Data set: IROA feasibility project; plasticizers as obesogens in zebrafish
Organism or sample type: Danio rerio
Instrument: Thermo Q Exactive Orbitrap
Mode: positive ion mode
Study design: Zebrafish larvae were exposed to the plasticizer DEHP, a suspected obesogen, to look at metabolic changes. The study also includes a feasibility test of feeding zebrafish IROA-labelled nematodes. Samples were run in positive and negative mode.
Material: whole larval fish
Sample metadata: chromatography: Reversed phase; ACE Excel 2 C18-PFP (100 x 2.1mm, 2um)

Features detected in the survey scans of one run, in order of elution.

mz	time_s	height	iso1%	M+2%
157.122	553	4.5e4	-	-
219.137	553	6.3e4	19	-
139.111	553	4.2e4	-	-
209.116	553	4.2e4	-	-
134.546	554	5.5e4	-	-
277.141	554	5.3e4	-	-
125.096	554	2.6e5	8	-
268.085	554	6.5e4	-	-
211.094	554	5.8e4	-	-
143.551	554	2.7e5	-	-
175.573	554	4.7e4	-	-
293.076	554	4.7e4	-	-
143.106	554	9.1e4	-	-
251.184	554	4.9e4	-	-
82.022	555	1.9e5	-	-
83.517	555	7.6e4	-	-
307.091	555	4.5e4	-	-
339.140	555	4.5e4	-	-
89.507	555	2.0e5	-	-
102.006	556	8.7e4	-	-
102.060	557	8.2e4	-	-
109.101	558	1.5e5	9	-
155.106	558	1.2e5	11	-
173.117	558	6.4e4	-	-
83.037	558	6.2e4	-	-
127.112	558	1.0e5	-	-
195.099	558	9.1e4	11	-
90.507	558	6.7e4	-	-
257.136	558	5.3e4	-	-
279.119	558	2.4e5	16	-
274.164	558	1.4e5	16	-
147.062	558	6.2e4	-	-
302.195	558	4.5e4	-	-
295.094	558	5.0e4	-	-
327.141	559	4.4e4	-	-
127.075	559	4.2e4	-	-
89.507	560	1.9e5	-	-
90.504	560	8.3e4	-	-
77.999	560	4.9e4	-	-
251.047	560	6.6e4	-	-
205.059	561	7.3e4	-	-
239.126	561	4.9e4	-	-
246.169	561	4.9e4	-	-
155.047	561	4.8e4	-	-
267.120	561	9.1e4	-	-
102.059	561	5.4e4	-	-
99.014	561	7.3e4	-	-
156.067	562	9.5e4	16	-
135.554	562	5.6e4	-	-
222.170	562	1.4e5	-	-
139.075	562	6.2e4	-	-
229.083	562	4.2e4	-	-
159.065	562	4.1e4	-	-
236.185	562	2.9e5	14	-
73.065	562	2.5e5	6	-
241.068	562	4.6e4	-	-
236.113	562	3.9e4	-	-
144.559	562	1.0e5	-	-
201.112	563	1.0e5	-	-
73.532	563	7.7e4	-	-
256.169	563	5.6e4	18	-
245.137	563	3.8e4	-	-
168.016	563	9.7e4	-	-
73.532	564	6.3e4	-	-
251.124	564	1.6e5	13	-
246.169	565	5.3e4	-	-
211.169	565	5.8e4	-	-
251.162	565	1.5e5	16	-
73.532	565	6.9e4	-	-
102.060	565	6.9e4	-	-
90.507	565	6.4e4	-	-
82.022	566	1.9e5	-	-
70.514	566	5.3e4	-	-
83.037	566	5.5e4	-	-
195.137	566	4.5e4	-	-
90.550	566	8.0e4	-	-
309.167	566	4.4e4	-	-
228.133	566	4.2e4	-	-
90.505	567	7.8e4	-	-
244.154	567	4.0e4	-	-
267.120	567	2.1e5	14	-
99.014	567	7.8e4	-	-
283.093	567	4.3e4	-	-
290.195	567	3.9e4	-	-
262.165	567	6.8e4	-	-
127.075	567	6.5e4	-	-
216.159	568	1.4e5	16	-
198.149	568	1.0e5	15	-
384.295	568	8.5e4	24	-
367.269	568	6.3e4	22	-
389.251	568	6.1e4	22	-
102.008	569	8.8e4	-	-
345.227	569	8.3e4	21	-
238.141	569	4.0e4	-	-
102.063	569	6.8e4	-	-
70.514	569	4.4e4	-	-
99.080	569	4.7e4	-	-
239.125	570	2.1e5	11	-
99.014	570	7.2e4	-	-
89.507	570	2.0e5	-	-
184.115	570	8.7e4	-	-
90.503	570	8.0e4	-	-
90.507	570	5.8e4	-	-
276.144	570	4.9e4	-	-
73.532	571	6.6e4	-	-
327.216	571	6.4e4	19	-
90.548	572	8.7e4	-	-
83.517	572	7.2e4	-	-
130.522	572	5.2e4	-	-
214.122	573	4.4e4	-	-
82.019	573	3.9e4	-	-
89.507	574	1.8e5	-	-
73.532	574	6.9e4	-	-
83.037	575	5.8e4	-	-
297.167	575	3.9e4	-	-
227.128	575	6.1e4	-	-
130.159	575	4.4e4	-	-
89.507	576	1.7e5	-	-
240.193	576	6.4e4	15	-
463.239	576	4.0e4	-	-
174.185	576	1.2e5	14	-
82.019	576	4.9e4	-	-
89.507	577	1.8e5	-	-
305.123	577	1.8e5	17	-
102.008	577	8.4e4	-	-
179.106	577	6.0e4	-	-
349.114	577	5.3e4	22	-
471.256	577	3.8e4	-	-
169.086	577	1.0e5	10	-
281.135	577	5.0e4	-	-
70.514	578	4.6e4	-	-
345.227	579	5.1e4	-	-
161.096	580	1.2e5	11	-
90.504	580	8.6e4	-	-
89.507	580	1.9e5	-	-
152.947	580	6.3e4	-	-
135.554	580	4.8e4	-	-
147.062	581	1.2e5	-	-
239.127	581	4.6e4	-	-
184.122	581	5.5e4	-	-
246.132	581	7.4e4	-	-
229.107	581	5.9e4	-	-
251.088	581	5.7e4	-	-
143.106	582	6.5e4	-	-
125.096	582	5.8e4	-	-
281.100	582	4.9e4	-	-
82.022	582	2.0e5	-	-
109.101	582	9.4e4	13	-
102.007	582	9.2e4	-	-
137.096	582	4.2e4	-	-
295.150	582	2.4e5	14	-
102.062	582	7.8e4	-	-
214.122	582	5.5e4	-	-
297.167	582	5.5e4	-	-
155.106	583	1.3e5	-	-
97.065	583	4.1e4	-	-
233.174	583	1.9e5	13	-
176.107	583	7.4e4	-	-
70.514	583	4.3e4	-	-
325.124	583	3.8e4	-	-
255.156	583	1.3e5	18	-
250.200	583	4.2e4	-	-
325.161	584	1.2e5	17	-
90.550	584	7.4e4	-	-
253.140	584	6.9e4	-	-
83.037	584	5.1e4	-	-
337.161	584	5.1e4	-	-
102.009	584	6.1e4	-	-
155.090	584	6.0e4	-	-
320.207	584	4.1e4	-	-
185.023	585	1.6e5	-	-
337.126	585	5.3e4	18	-
193.973	585	5.0e4	-	-
90.548	585	8.4e4	-	-
83.517	585	8.0e4	-	-
73.532	585	7.3e4	-	-
104.532	585	4.5e4	-	-
82.022	585	2.0e5	-	-
369.189	586	1.1e5	18	-
135.080	586	1.1e5	-	-
149.059	586	1.7e5	11	-
211.097	586	1.6e5	15	-
111.537	587	9.3e4	-	-
111.522	587	6.8e4	-	-
90.507	587	7.1e4	-	-
103.037	588	6.4e4	-	-
197.117	589	6.2e4	-	-
70.514	589	4.5e4	-	-
82.022	589	2.2e5	-	-
83.517	589	8.2e4	-	-
129.091	589	9.1e4	-	-
157.122	589	8.6e4	-	-
90.503	589	7.4e4	-	-
215.127	590	6.0e4	-	-
295.151	590	1.4e5	18	-
89.507	590	1.8e5	-	-
173.117	591	7.5e4	17	-
88.076	591	1.7e5	-	-
99.014	591	7.3e4	-	-
150.559	592	4.5e4	-	-
203.127	592	2.6e5	9	-
185.117	592	2.5e5	10	-
162.067	592	1.7e5	17	-
139.111	592	8.6e4	-	-
102.006	592	1.0e5	-	-
88.023	592	2.5e5	-	-
369.189	593	5.9e4	-	-
171.138	593	8.4e4	-	-
153.127	593	6.4e4	-	-
327.217	593	6.1e4	-	-
381.187	594	9.1e4	18	-
90.506	594	6.2e4	-	-
123.116	594	4.2e4	-	-
90.550	595	6.8e4	-	-
153.054	595	3.8e4	-	-
113.017	595	5.6e4	-	-
447.292	595	3.8e4	30	-
89.507	596	1.8e5	-	-
442.336	596	1.1e5	23	-
327.216	597	6.9e4	17	-
255.121	597	4.2e4	-	-
263.161	597	1.3e5	17	-
205.158	597	8.7e4	14	-
337.161	597	4.0e4	-	-
83.038	597	4.0e4	-	-
325.124	597	3.9e4	-	-
223.169	597	2.4e5	15	-
82.019	597	4.4e4	-	-
293.076	598	1.8e5	13	-
89.507	598	1.7e5	-	-
349.140	598	5.6e4	-	-
106.029	598	5.1e4	-	-
73.532	599	7.0e4	-	-
222.146	599	5.2e4	-	-
152.016	599	7.3e4	-	-
109.042	599	6.2e4	-	-
295.151	600	5.2e4	-	-
139.018	600	1.7e5	-	-
164.069	600	1.0e5	-	-
163.033	600	5.8e4	-	-
165.550	600	4.2e4	-	-
172.057	600	2.0e5	18	-
152.561	600	1.9e5	29	-
132.512	600	1.4e5	-	-
194.052	600	1.3e5	-	-
273.075	600	1.1e5	-	-
143.031	600	7.0e4	-	-
441.671	600	6.5e4	73	-
904.314	600	4.9e4	-	-
98.096	600	4.1e4	-	-
107.049	601	2.5e5	5	-
131.031	601	2.3e5	-	-
361.105	601	1.8e5	17	-
357.574	601	1.7e5	43	-
326.096	601	1.5e5	17	-
585.238	601	1.5e5	27	-
385.606	601	1.4e5	30	-
346.069	601	1.2e5	-	-
327.192	601	1.2e5	-	-
401.100	601	1.2e5	-	-
882.331	601	1.2e5	58	-
413.639	601	1.2e5	46	-
121.065	601	1.0e5	-	-
159.530	601	1.0e5	-	-
402.131	601	1.0e5	28	-
77.038	601	9.7e4	-	-
501.155	601	8.6e4	23	-
120.056	601	6.9e4	-	-
582.233	601	6.9e4	65	-
84.057	601	6.5e4	-	-
563.259	601	6.4e4	-	-
265.081	601	5.5e4	-	-
164.047	601	5.4e4	-	-
313.175	601	5.3e4	-	-
489.081	601	5.1e4	-	-
377.077	601	4.7e4	-	-
103.054	601	4.4e4	-	-
305.044	601	2.4e5	9	-
248.052	601	2.3e5	-	-
160.550	601	1.9e5	-	-
601.208	601	1.8e5	31	-
320.089	601	1.6e5	21	-
201.054	601	1.4e5	36	-
141.518	601	1.3e5	-	-
208.060	601	1.3e5	-	-
91.054	601	1.3e5	-	-
118.065	601	1.2e5	-	-
175.536	601	1.1e5	24	-
113.036	601	1.0e5	-	-
108.536	601	1.0e5	-	-
221.093	601	7.8e4	-	-
366.084	601	7.7e4	-	-
629.204	601	7.5e4	-	-
323.054	601	6.1e4	-	-
152.036	601	5.6e4	-	-
445.089	601	5.2e4	-	-
143.555	601	5.0e4	-	-
183.017	601	4.7e4	-	-
261.055	601	4.5e4	-	-
137.059	601	4.3e4	-	-
238.143	601	4.1e4	-	-
168.535	601	4.0e4	-	-
79.520	601	3.9e4	-	-
111.541	601	2.9e5	-	-
150.523	601	1.9e5	-	-
101.528	601	1.4e5	-	-
155.022	601	8.2e4	-	-
200.164	601	7.5e4	-	-
379.117	601	5.5e4	-	-
153.540	601	5.3e4	-	-
221.568	601	4.4e4	-	-
91.542	601	4.1e4	-	-
88.023	601	2.9e5	-	-
169.122	601	1.8e5	-	-
151.112	601	1.7e5	-	-
164.028	601	8.8e4	-	-
186.148	601	5.8e4	-	-
369.188	601	4.4e4	-	-
277.027	601	4.3e4	-	-
160.530	601	4.3e4	-	-
131.523	601	3.9e4	-	-
133.101	601	6.9e4	-	-
140.538	601	6.5e4	-	-
205.097	602	4.0e4	-	-
252.156	602	1.1e5	14	-
209.115	602	6.7e4	-	-
212.164	602	1.1e5	13	-
119.013	602	3.9e4	-	-
230.175	603	1.9e5	12	-
89.507	603	1.7e5	-	-
155.106	603	1.4e5	-	-
187.133	603	5.6e4	-	-
222.146	603	4.4e4	-	-
73.532	603	5.4e4	-	-
162.076	604	1.8e5	7	-
119.086	604	5.6e4	-	-
144.992	604	4.7e4	-	-
89.507	604	1.9e5	-	-
116.071	604	4.4e4	-	-
349.257	604	4.4e4	-	-
220.133	604	4.2e4	-	-
223.169	604	1.5e5	15	-
263.162	604	1.2e5	21	-
216.195	604	9.5e4	13	-
353.221	604	6.8e4	28	-
238.177	604	6.7e4	-	-
342.262	604	4.2e4	-	-
255.943	604	3.8e4	-	-
195.160	604	3.7e4	-	-
112.018	605	3.0e5	-	-
104.532	605	4.3e4	-	-
70.514	605	4.1e4	-	-
83.517	605	7.4e4	-	-
73.532	605	6.2e4	-	-
158.190	605	4.9e4	-	-
191.104	605	1.9e5	-	-
90.505	605	7.6e4	-	-
237.109	605	6.8e4	-	-
318.190	605	4.0e4	-	-
102.006	606	8.9e4	-	-
307.091	606	7.0e4	-	-
339.120	606	3.7e4	-	-
102.532	606	2.1e5	-	-
103.031	606	1.3e5	-	-
99.014	606	6.7e4	-	-
385.182	607	5.6e4	21	-
377.185	607	1.7e5	29	-
313.162	607	4.7e4	-	-
90.507	607	7.0e4	-	-
225.112	608	6.7e4	-	-
295.151	608	6.4e4	23	-
89.507	609	1.6e5	-	-
162.076	609	1.4e5	-	-
90.549	609	7.5e4	-	-
102.007	609	9.0e4	-	-
109.042	609	6.0e4	-	-
97.534	609	5.0e4	-	-
83.517	609	7.5e4	-	-
256.154	609	4.1e4	-	-
323.145	610	1.6e5	15	-
114.017	610	4.4e4	-	-
339.120	610	4.2e4	-	-
318.189	610	5.2e4	-	-
73.532	610	6.8e4	-	-
353.156	610	4.1e4	-	-
90.506	611	6.6e4	-	-
102.062	611	8.5e4	-	-
82.022	611	2.0e5	-	-
311.145	611	2.0e5	16	-
381.187	611	5.3e4	-	-
96.526	611	4.2e4	-	-
191.164	611	2.7e5	13	-
94.546	611	9.0e4	-	-
73.532	612	7.3e4	-	-
353.193	612	4.9e4	-	-
141.127	612	4.3e4	-	-
89.507	613	1.8e5	-	-
95.044	613	1.2e5	-	-
102.061	613	9.7e4	-	-
83.517	613	7.3e4	-	-
